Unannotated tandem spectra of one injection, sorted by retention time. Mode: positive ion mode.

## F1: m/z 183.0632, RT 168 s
91.009,23; 108.003,25; 115.013,308; 121.037,83; 122.043,49; 133.037,44; 135.054,74; 136.039,27; 137.070,30; 139.001,28
139.021,26; 140.015,28; 141.020,34; 142.029,80; 148.066,25; 163.090,26; 168.036,111; 183.063,999

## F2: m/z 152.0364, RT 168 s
79.005,208; 80.000,138; 91.007,106; 95.999,271; 104.007,144; 106.022,476; 109.009,102; 110.020,121; 116.009,124; 117.018,117
122.022,113; 124.035,226; 133.015,513; 134.023,999; 135.007,143; 150.021,148; 150.057,143; 152.037,192

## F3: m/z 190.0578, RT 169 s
95.004,337; 96.000,88; 108.002,437; 109.009,170; 118.025,64; 133.015,195; 134.022,45; 144.045,62; 146.025,447; 147.032,229
148.041,188; 159.033,32; 160.043,70; 162.058,56; 172.045,30; 188.042,67; 188.078,47; 190.058,999

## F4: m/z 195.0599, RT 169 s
83.012,66; 108.999,38; 110.029,218; 123.003,124; 138.030,999; 139.033,55; 195.060,290

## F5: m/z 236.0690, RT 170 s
108.002,71; 120.004,338; 121.012,87; 122.021,159; 133.015,209; 134.022,112; 144.045,88; 146.025,167; 147.033,408; 148.005,969
148.040,391; 149.011,327; 154.032,66; 160.041,97; 162.059,694; 172.045,278; 190.058,999; 191.062,97

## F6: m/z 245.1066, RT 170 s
108.002,433; 118.025,253; 120.041,593; 130.026,291; 132.043,485; 136.039,320; 144.045,380; 146.026,762; 154.040,999; 159.059,839
160.042,330; 188.042,599; 200.079,228; 226.063,296; 229.050,821; 230.054,228; 243.094,367; 245.110,327

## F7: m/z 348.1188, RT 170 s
80.985,226; 136.038,127; 144.993,116; 148.027,524; 163.007,127; 174.062,120; 176.043,100; 177.025,217; 190.058,104; 214.063,114
216.064,999; 217.067,173; 244.074,102; 258.093,112; 300.110,101; 328.138,147; 346.152,496; 346.190,252

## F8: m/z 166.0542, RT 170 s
107.031,279; 110.017,373; 118.025,141; 120.041,295; 122.021,160; 131.035,135; 133.015,970; 134.021,139; 136.038,273; 137.034,424
146.025,213; 147.032,341; 148.041,999; 149.047,186; 152.060,182; 164.039,141; 164.111,117; 166.054,238

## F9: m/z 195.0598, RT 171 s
83.013,51; 108.997,37; 110.029,235; 123.004,123; 138.030,999; 139.032,56; 149.073,81; 195.060,300

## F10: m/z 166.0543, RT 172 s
107.030,376; 108.036,198; 110.019,198; 111.014,195; 120.041,396; 124.025,288; 124.984,268; 125.032,299; 133.015,232; 134.022,178
136.040,192; 137.031,233; 146.025,438; 148.042,999; 149.048,311; 164.039,286; 164.076,720; 164.111,261

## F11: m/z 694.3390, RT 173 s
86.049,123; 110.030,685; 155.059,611; 156.044,745; 159.059,999; 160.062,107; 240.076,308; 296.135,103; 324.131,153; 325.174,133
341.159,139; 342.145,191; 353.170,269; 511.263,99; 539.258,130; 648.329,128; 676.322,157; 694.340,726

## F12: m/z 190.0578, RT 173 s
95.004,223; 108.002,296; 109.010,102; 115.013,103; 133.015,293; 134.022,148; 144.045,146; 146.025,498; 147.032,483; 148.041,305
160.043,171; 162.023,114; 162.059,235; 164.040,194; 172.046,116; 188.042,112; 188.078,137; 190.058,999

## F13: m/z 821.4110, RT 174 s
110.030,449; 155.059,554; 156.043,360; 159.059,200; 240.075,188; 324.131,182; 341.158,273; 342.142,382; 368.145,777; 369.132,640
370.131,150; 481.236,440; 482.223,332; 805.376,170; 818.346,170; 818.399,145; 819.406,195; 821.410,999

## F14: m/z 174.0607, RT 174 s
93.012,142; 95.004,227; 103.010,193; 117.018,121; 120.041,158; 130.028,731; 131.033,147; 132.042,212; 133.015,378; 134.021,145
145.044,131; 146.028,170; 147.032,230; 148.041,334; 158.028,109; 159.058,97; 160.067,137; 174.061,999

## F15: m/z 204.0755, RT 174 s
95.005,194; 117.017,162; 122.021,671; 132.041,169; 133.014,197; 134.022,217; 136.039,412; 146.025,255; 158.027,202; 159.035,195
160.043,911; 161.050,282; 162.059,261; 176.041,182; 178.056,462; 188.042,213; 202.097,210; 204.076,999

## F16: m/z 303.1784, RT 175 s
105.027,512; 119.046,727; 131.048,999; 143.050,322; 145.066,428; 146.063,337; 155.052,460; 157.069,439; 169.069,340; 183.088,442
188.043,309; 192.074,468; 197.105,315; 211.123,966; 229.098,273; 239.158,412; 285.168,414; 301.141,478

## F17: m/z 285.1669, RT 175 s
105.026,384; 131.048,369; 145.066,419; 155.052,381; 173.077,323; 174.062,333; 183.087,656; 195.063,518; 197.105,409; 211.123,319
239.157,615; 240.079,355; 242.094,315; 266.061,316; 267.093,449; 268.100,716; 283.094,577; 283.128,999

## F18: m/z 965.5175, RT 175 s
145.015,68; 163.005,49; 229.098,35; 239.158,42; 257.133,48; 285.167,999; 286.171,198; 303.180,481; 304.184,107; 962.348,31
962.496,31; 963.404,39; 963.462,42

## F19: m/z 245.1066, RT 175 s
108.002,480; 120.041,840; 122.022,425; 146.026,483; 154.039,999; 158.064,412; 159.035,499; 160.043,878; 162.059,451; 188.041,626
200.044,421; 200.080,579; 202.061,587; 228.078,404; 229.052,530; 243.094,675; 243.125,403; 245.109,540

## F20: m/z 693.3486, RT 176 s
86.049,108; 110.029,784; 155.060,559; 156.044,648; 159.059,999; 160.062,131; 163.007,139; 240.076,99; 324.130,130; 341.160,141
342.142,220; 353.172,96; 649.315,124; 677.311,109; 690.262,96; 691.263,128; 691.342,184; 693.347,286

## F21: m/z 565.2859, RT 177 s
110.030,999; 111.033,64; 155.060,615; 156.063,49; 159.059,830; 160.062,99; 187.058,72; 197.102,61; 279.106,60; 296.133,93
307.102,48; 324.131,113; 341.160,84; 520.263,234; 521.266,76; 548.261,109; 563.243,64; 565.286,483

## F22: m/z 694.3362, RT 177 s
86.049,148; 110.029,834; 155.059,683; 156.044,577; 159.059,999; 163.007,178; 240.075,110; 324.131,147; 341.160,131; 342.145,152
649.315,95; 676.327,101; 677.312,134; 691.264,139; 691.343,192; 692.267,200; 692.350,173; 694.334,799

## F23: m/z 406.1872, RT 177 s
86.048,184; 95.999,131; 120.041,247; 132.066,118; 136.039,999; 139.049,140; 141.030,290; 149.035,143; 150.057,190; 152.073,417
177.025,133; 187.072,128; 202.061,180; 209.104,149; 216.078,117; 231.102,178; 247.086,291; 404.150,438

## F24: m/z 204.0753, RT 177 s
122.020,355; 130.029,178; 132.043,375; 133.047,122; 134.023,195; 136.039,457; 146.025,267; 147.033,135; 160.043,483; 161.051,999
162.056,313; 176.040,159; 176.077,133; 186.063,126; 188.043,158; 202.059,155; 202.097,177; 204.076,587

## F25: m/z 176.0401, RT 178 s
103.009,126; 117.018,180; 120.041,296; 130.027,349; 131.034,217; 132.042,230; 133.015,457; 134.023,552; 146.025,306; 146.061,155
147.032,192; 148.041,999; 150.021,206; 150.057,130; 160.042,283; 163.030,130; 174.060,495; 176.041,623

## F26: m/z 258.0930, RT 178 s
80.985,355; 111.013,205; 186.063,214; 188.043,184; 196.048,180; 198.065,228; 202.059,194; 214.062,338; 214.098,222; 216.076,205
227.033,194; 228.078,186; 238.064,578; 240.079,301; 242.060,194; 256.078,763; 256.113,586; 258.093,999

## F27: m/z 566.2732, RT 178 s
110.029,849; 111.032,51; 132.043,49; 155.059,312; 156.044,936; 157.046,67; 159.059,999; 160.062,110; 187.058,59; 197.101,90
296.133,69; 324.131,82; 325.116,112; 342.143,131; 520.264,122; 521.266,42; 548.260,58; 566.273,351

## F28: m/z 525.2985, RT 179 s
86.049,271; 110.029,921; 111.033,71; 156.045,99; 158.084,173; 181.078,71; 209.078,161; 227.091,999; 228.091,89; 251.130,83
334.093,106; 340.184,72; 366.121,66; 436.249,98; 522.177,185; 522.215,188; 523.210,199; 525.294,287

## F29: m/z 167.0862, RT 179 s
95.014,128; 97.033,156; 109.010,204; 109.034,294; 110.042,69; 115.014,64; 120.041,73; 123.017,59; 124.023,98; 125.032,79
133.015,116; 137.034,999; 138.042,678; 139.005,65; 139.049,70; 148.041,223; 152.060,354; 167.087,130

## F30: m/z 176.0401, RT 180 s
95.004,220; 108.001,264; 117.017,300; 120.041,495; 130.028,999; 132.007,295; 132.041,373; 133.015,820; 134.023,999; 146.025,237
146.059,300; 147.032,231; 148.041,977; 150.021,409; 160.043,271; 161.051,230; 174.060,888; 176.040,885

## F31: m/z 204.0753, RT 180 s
122.021,348; 130.027,328; 132.043,461; 133.017,242; 133.042,224; 134.023,340; 136.040,269; 146.027,267; 148.041,229; 160.044,929
161.051,999; 162.060,279; 163.032,221; 176.040,274; 176.075,301; 178.056,467; 202.097,234; 204.076,955

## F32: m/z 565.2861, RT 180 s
110.029,925; 155.059,405; 156.043,740; 159.059,999; 160.063,97; 187.058,67; 197.101,77; 296.134,81; 324.131,82; 325.116,89
342.143,104; 520.263,173; 521.269,64; 548.261,76; 562.219,58; 563.208,73; 563.274,73; 565.286,371

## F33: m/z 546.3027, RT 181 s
84.033,28; 110.029,15; 120.042,19; 137.022,15; 147.008,31; 163.007,17; 177.026,20; 195.060,93; 211.119,18; 295.153,19
313.164,49; 366.232,295; 367.234,70; 384.242,200; 385.246,50; 543.249,31; 544.209,54; 546.304,999

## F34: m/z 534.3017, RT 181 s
98.051,143; 110.029,141; 120.041,100; 136.039,124; 147.009,139; 154.053,90; 177.024,110; 195.059,122; 247.123,99; 313.164,130
354.231,351; 355.238,91; 372.243,281; 518.182,96; 531.219,240; 532.202,426; 532.320,90; 534.301,999

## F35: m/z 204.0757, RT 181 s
115.013,118; 116.021,97; 117.029,131; 122.021,116; 136.039,73; 138.019,94; 141.034,76; 144.022,88; 145.029,176; 146.026,74
159.054,71; 160.044,116; 161.050,139; 162.059,91; 163.044,144; 178.056,999; 190.035,78; 204.074,105

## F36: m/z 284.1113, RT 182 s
107.030,108; 158.065,179; 160.043,171; 172.044,116; 174.060,112; 187.070,153; 202.060,339; 226.062,137; 238.065,113; 240.080,209
252.080,111; 253.079,210; 267.095,138; 268.101,377; 269.105,112; 282.096,295; 282.131,286; 284.112,999

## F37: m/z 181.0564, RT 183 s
83.001,232; 91.007,82; 93.026,39; 96.984,56; 111.003,638; 121.034,44; 122.044,41; 125.022,52; 135.008,44; 135.054,58
136.062,48; 138.055,40; 139.003,999; 139.039,108; 140.006,68; 162.060,37; 163.045,44; 181.057,515

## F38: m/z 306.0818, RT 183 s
95.999,130; 134.024,48; 148.042,57; 160.043,83; 162.023,68; 176.042,59; 188.043,86; 190.060,46; 202.061,57; 204.039,46
232.037,73; 233.046,999; 234.050,220; 258.092,52; 260.073,78; 261.076,45; 304.104,55; 304.139,87

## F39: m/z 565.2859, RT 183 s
110.030,984; 155.059,354; 156.043,999; 157.047,83; 159.059,972; 160.062,98; 197.100,109; 324.130,118; 325.117,135; 342.142,154
520.261,195; 548.259,90; 562.211,106; 562.309,90; 563.216,132; 563.269,105; 563.314,89; 565.286,363

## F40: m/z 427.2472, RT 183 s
70.014,71; 83.997,74; 86.049,999; 120.040,87; 154.089,65; 183.120,238; 195.060,102; 197.101,891; 198.104,77; 203.113,249
211.118,140; 225.100,163; 231.149,95; 267.130,124; 328.211,131; 424.172,83; 425.169,243; 425.230,175

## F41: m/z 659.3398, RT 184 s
86.050,136; 110.030,155; 120.041,227; 141.067,203; 163.007,188; 169.065,416; 199.081,238; 227.079,411; 229.092,143; 245.107,137
253.109,126; 344.169,999; 345.174,188; 491.247,156; 656.259,363; 657.252,404; 657.318,450; 659.340,541

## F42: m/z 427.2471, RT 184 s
86.049,999; 120.041,161; 137.023,170; 154.089,278; 159.033,139; 177.024,136; 183.120,310; 195.060,225; 197.102,911; 203.112,231
211.118,170; 216.098,385; 267.131,140; 328.207,147; 424.171,149; 424.213,141; 425.170,488; 425.197,443

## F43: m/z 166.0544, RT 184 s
80.000,40; 94.019,49; 104.006,74; 105.015,72; 109.010,343; 110.016,48; 122.021,57; 123.005,32; 123.028,34; 124.036,149
133.015,513; 134.019,64; 137.035,43; 140.034,60; 148.041,999; 149.045,77; 151.030,105; 166.055,235

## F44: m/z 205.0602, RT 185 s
108.987,422; 115.014,418; 117.029,343; 130.027,365; 133.015,363; 136.039,576; 145.029,461; 146.027,366; 148.042,628; 158.028,390
160.043,999; 161.045,608; 162.059,396; 163.039,375; 178.057,966; 188.042,581; 203.054,316; 205.063,742

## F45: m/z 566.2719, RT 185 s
86.049,80; 110.030,999; 136.039,78; 155.060,309; 156.044,760; 159.059,936; 160.062,104; 163.007,79; 181.141,98; 197.102,102
225.137,76; 325.115,115; 342.142,117; 520.265,188; 563.212,129; 564.221,255; 564.336,161; 566.270,519

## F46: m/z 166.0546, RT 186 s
104.007,78; 105.015,89; 106.022,35; 109.011,311; 110.018,109; 120.040,35; 121.036,44; 122.020,53; 123.005,35; 124.037,225
133.015,521; 134.018,40; 140.036,47; 147.034,48; 148.041,999; 149.045,155; 151.030,113; 166.054,286

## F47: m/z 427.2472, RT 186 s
86.049,999; 120.041,168; 137.022,135; 157.100,497; 185.100,299; 195.059,166; 197.101,605; 203.111,153; 214.056,146; 216.097,183
235.122,155; 267.129,307; 281.135,163; 313.138,291; 407.156,145; 424.175,208; 425.167,468; 425.205,487

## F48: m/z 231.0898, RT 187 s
121.036,322; 160.044,47; 163.006,31; 174.063,32; 186.062,51; 187.061,39; 188.042,36; 199.060,176; 204.075,30; 214.058,55
215.056,999; 216.064,458; 217.068,45; 229.075,31; 231.090,507

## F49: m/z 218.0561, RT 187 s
133.016,434; 144.045,451; 146.026,999; 147.034,530; 148.041,465; 158.026,358; 160.043,583; 172.045,619; 173.051,429; 174.060,676
175.064,326; 176.041,653; 177.047,423; 190.058,359; 200.046,311; 216.076,652; 216.113,623; 218.057,863

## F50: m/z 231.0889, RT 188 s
108.002,65; 121.037,321; 162.023,72; 172.046,43; 174.035,55; 186.062,76; 187.070,75; 188.050,66; 189.061,51; 199.060,198
200.062,45; 201.032,68; 214.057,74; 215.057,999; 216.064,456; 229.075,57; 229.114,66; 231.088,579

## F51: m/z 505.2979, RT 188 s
70.014,74; 80.985,36; 141.030,58; 152.073,540; 153.077,52; 155.048,47; 180.073,397; 181.075,52; 183.120,66; 209.104,76
211.118,57; 240.149,44; 328.209,43; 360.217,32; 406.224,121; 502.193,38; 503.214,47; 505.299,999

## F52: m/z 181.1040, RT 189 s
95.015,75; 109.035,111; 111.003,42; 111.050,167; 123.028,45; 125.031,34; 137.034,83; 138.042,999; 139.003,64; 139.050,496
140.053,32; 141.021,32; 162.059,30; 181.105,166

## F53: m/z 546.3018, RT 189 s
80.985,86; 86.050,87; 110.029,96; 120.041,91; 136.039,101; 147.010,82; 163.007,108; 177.023,71; 195.060,103; 223.096,100
313.165,146; 366.232,216; 384.243,296; 385.251,77; 386.262,72; 543.240,269; 544.222,335; 546.304,999

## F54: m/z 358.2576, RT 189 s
80.984,268; 86.049,839; 110.018,370; 120.041,192; 137.022,215; 160.045,204; 174.061,177; 188.042,243; 190.059,200; 199.154,181
228.078,210; 244.078,177; 296.113,185; 310.130,190; 312.146,182; 356.099,220; 356.139,999; 356.173,761

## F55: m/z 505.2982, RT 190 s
70.014,83; 80.985,35; 96.000,34; 141.030,72; 152.073,472; 153.076,45; 180.072,330; 181.076,40; 183.120,69; 209.102,100
211.119,43; 328.209,38; 360.215,31; 406.225,126; 407.229,31; 502.196,34; 503.208,51; 505.299,999

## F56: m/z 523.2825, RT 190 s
86.048,260; 98.052,88; 110.030,999; 120.041,511; 121.044,139; 163.007,164; 166.072,102; 209.078,108; 227.089,667; 235.122,97
406.238,90; 434.232,89; 520.196,264; 520.231,212; 520.307,166; 521.220,292; 521.296,213; 523.275,367

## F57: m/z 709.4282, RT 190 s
163.007,138; 183.120,545; 184.078,384; 211.118,999; 212.121,129; 241.108,266; 269.105,320; 310.198,323; 343.186,129; 367.222,311
368.183,358; 550.331,201; 578.329,257; 706.296,268; 706.339,235; 707.280,317; 707.352,237; 709.428,708

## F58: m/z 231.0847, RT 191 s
121.036,177; 152.028,150; 160.044,229; 161.035,151; 173.052,250; 174.036,165; 174.062,215; 175.044,184; 186.062,231; 187.069,191
188.055,277; 195.052,149; 198.040,167; 215.057,395; 216.059,456; 229.078,153; 229.109,146; 231.081,999

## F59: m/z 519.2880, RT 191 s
86.048,136; 110.030,225; 120.041,999; 121.045,129; 137.024,88; 152.074,266; 163.007,170; 165.072,156; 180.073,211; 197.102,86
227.091,128; 233.142,99; 261.104,284; 276.115,236; 277.102,99; 408.205,90; 516.214,218; 517.202,316

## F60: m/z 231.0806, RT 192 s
129.032,126; 152.030,131; 157.031,168; 160.044,172; 161.028,138; 167.054,187; 172.046,133; 173.029,201; 174.038,127; 174.061,177
175.043,239; 186.063,187; 188.053,277; 198.041,154; 201.030,215; 215.056,475; 216.055,427; 231.081,999

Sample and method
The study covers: Paenibacillus peoriae KCTC 3763, Pseudomonas fluorescens
MS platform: impact HD
This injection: time: day 1; material: ground coffee culture extract; extract: 50% methanol in water
Data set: Paenibacillus and Pseudomonas | coffee culture | MS POS
Keywords: Coffee, Microbial culture
